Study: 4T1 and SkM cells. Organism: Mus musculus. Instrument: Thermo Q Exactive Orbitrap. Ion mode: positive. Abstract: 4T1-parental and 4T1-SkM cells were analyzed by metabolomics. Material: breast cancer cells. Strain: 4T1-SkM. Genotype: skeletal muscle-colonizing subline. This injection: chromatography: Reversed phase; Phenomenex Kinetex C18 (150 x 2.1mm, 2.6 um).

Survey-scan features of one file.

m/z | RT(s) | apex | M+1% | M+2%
157.974 | 66 | 1.8e4 | - | -
232.980 | 66 | 9.1e4 | - | -
168.131 | 66 | 4.5e4 | - | -
310.176 | 66 | 3.5e4 | - | -
140.068 | 66 | 2.5e4 | - | -
182.962 | 66 | 2.1e4 | - | -
282.191 | 67 | 3.6e5 | 11 | -
454.181 | 67 | 1.7e5 | - | -
164.067 | 67 | 2.5e4 | - | -
88.509 | 67 | 1.5e4 | - | -
296.124 | 67 | 9.5e4 | - | -
116.053 | 67 | 5.7e4 | - | -
105.520 | 67 | 4.6e4 | - | -
196.039 | 67 | 4.2e4 | - | -
157.122 | 67 | 2.7e4 | - | -
138.055 | 67 | 2.7e4 | - | -
114.964 | 67 | 2.7e4 | - | -
103.532 | 67 | 2.5e4 | - | -
136.112 | 67 | 2.3e4 | - | -
239.102 | 67 | 2.0e5 | - | -
250.153 | 67 | 1.3e5 | 21 | -
211.105 | 67 | 1.0e5 | - | -
113.036 | 67 | 5.6e4 | - | -
174.995 | 67 | 4.5e4 | - | -
123.046 | 67 | 4.3e4 | - | -
103.037 | 67 | 4.0e4 | - | -
193.131 | 67 | 3.7e4 | - | -
102.066 | 67 | 3.6e4 | - | -
94.547 | 67 | 3.5e4 | - | -
171.034 | 67 | 3.1e4 | - | -
148.097 | 67 | 2.8e4 | - | -
211.169 | 67 | 2.8e4 | - | -
166.086 | 67 | 2.6e4 | - | -
197.117 | 67 | 2.4e4 | - | -
183.985 | 67 | 2.3e4 | - | -
201.991 | 67 | 2.3e4 | - | -
173.023 | 67 | 2.1e4 | - | -
215.980 | 67 | 1.8e4 | - | -
75.100 | 67 | 1.8e4 | - | -
170.117 | 67 | 1.8e4 | - | -
97.065 | 67 | 1.7e4 | - | -
179.064 | 67 | 1.6e4 | - | -
178.086 | 67 | 1.5e4 | - | -
147.594 | 68 | 6.1e4 | - | -
337.081 | 68 | 6.0e4 | - | -
307.083 | 68 | 5.4e4 | - | -
183.611 | 68 | 4.6e4 | 39 | -
572.520 | 68 | 3.5e4 | - | -
83.517 | 68 | 2.7e4 | - | -
572.270 | 68 | 2.2e4 | - | -
152.071 | 68 | 1.8e4 | - | -
87.044 | 68 | 9.8e4 | - | -
118.032 | 68 | 2.4e4 | - | -
212.012 | 68 | 2.1e4 | - | -
196.993 | 68 | 1.7e4 | - | -
104.008 | 68 | 1.6e4 | - | -
123.545 | 68 | 1.6e4 | - | -
137.987 | 68 | 1.8e5 | - | -
173.030 | 68 | 1.6e5 | - | -
425.711 | 68 | 6.6e4 | - | -
157.028 | 68 | 4.1e4 | - | -
168.010 | 68 | 2.8e4 | - | -
141.051 | 68 | 2.6e4 | - | -
170.961 | 68 | 2.0e4 | - | -
81.045 | 68 | 1.9e4 | - | -
119.014 | 68 | 1.8e4 | - | -
175.036 | 68 | 1.8e4 | - | -
120.102 | 68 | 1.6e4 | - | -
97.514 | 69 | 1.1e5 | - | -
200.089 | 69 | 1.1e5 | - | -
178.107 | 69 | 1.1e5 | - | -
310.139 | 69 | 6.9e4 | - | -
197.992 | 69 | 3.5e4 | - | -
96.526 | 69 | 1.9e4 | - | -
200.007 | 69 | 1.8e4 | - | -
184.073 | 69 | 1.7e4 | - | -
171.186 | 69 | 1.7e4 | - | -
106.023 | 69 | 1.6e4 | - | -
85.076 | 69 | 2.8e5 | - | -
87.092 | 69 | 9.3e4 | - | -
207.639 | 69 | 8.8e4 | - | -
126.103 | 69 | 5.3e4 | - | -
98.071 | 69 | 3.9e4 | - | -
128.118 | 69 | 2.9e4 | - | -
215.139 | 69 | 2.8e4 | - | -
115.087 | 69 | 2.5e4 | - | -
140.082 | 69 | 2.4e4 | - | -
111.092 | 69 | 2.3e4 | - | -
172.589 | 70 | 5.9e4 | - | -
89.071 | 70 | 3.2e4 | - | -
302.171 | 70 | 2.4e4 | - | -
129.054 | 70 | 2.2e4 | - | -
125.038 | 70 | 2.0e4 | - | -
146.039 | 70 | 2.0e4 | - | -
120.081 | 70 | 2.6e5 | - | -
275.100 | 70 | 8.6e4 | - | -
279.173 | 70 | 6.6e4 | - | -
312.942 | 70 | 2.0e4 | - | -
231.637 | 70 | 6.1e4 | - | -
155.994 | 71 | 7.9e4 | - | -
